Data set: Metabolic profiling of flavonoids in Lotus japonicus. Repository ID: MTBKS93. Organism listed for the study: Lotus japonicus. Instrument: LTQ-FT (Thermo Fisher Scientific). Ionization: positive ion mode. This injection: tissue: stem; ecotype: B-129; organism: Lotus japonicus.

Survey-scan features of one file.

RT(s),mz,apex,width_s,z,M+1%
2366,235.1803,1.7e4,9,-,-
2367,829.2397,6.1e4,11,-,-
2367,479.7613,3.3e4,13,2,59
2367,271.1878,2.6e4,9,-,-
2367,492.2439,2.4e4,10,-,-
2367,711.1769,2.1e4,11,-,-
2367,479.7553,1.8e4,12,2,60
2367,811.2290,1.7e4,6,-,-
2368,1270.6434,3.4e4,7,1,70
2368,770.2495,1.6e4,9,-,-
2369,1262.1297,8.6e4,10,2,139
2369,1173.0923,2.8e4,8,-,-
2369,830.2432,2.5e4,11,-,-
2369,1173.5917,1.6e4,8,-,-
2369,1399.6743,1.6e4,9,-,-
2370,1264.6086,3.2e4,10,2,175
2370,439.3571,2.2e4,10,-,-
2370,942.5142,2.1e4,11,-,-
2370,981.5030,2.1e4,12,-,-
2371,1272.5795,3.8e4,4,-,-
2371,457.3668,3.2e4,3,-,-
2372,878.3077,1.8e4,9,-,-
2373,1139.6033,3.9e4,5,-,-
2374,249.2059,4.5e4,6,-,-
2375,816.9661,2.8e4,4,-,-
2376,1101.6551,2.2e4,10,-,-
2378,712.2736,2.6e4,12,-,-
2378,266.2324,5.8e4,14,-,-
2378,1240.6037,2.0e4,9,-,-
2378,650.2651,1.9e4,9,-,-
2379,378.0350,6.2e4,8,-,-
2379,584.2336,4.3e4,10,1,34
2379,373.1544,3.1e4,8,2,38
2380,728.2612,4.7e4,4,-,-
2380,589.1912,2.2e4,3,-,-
2380,767.2268,1.8e4,8,-,-
2380,751.2628,9.1e4,10,1,27
2380,711.2704,7.0e4,11,-,-
2380,729.2809,4.9e4,10,1,24
2380,1239.5989,3.0e4,10,-,-
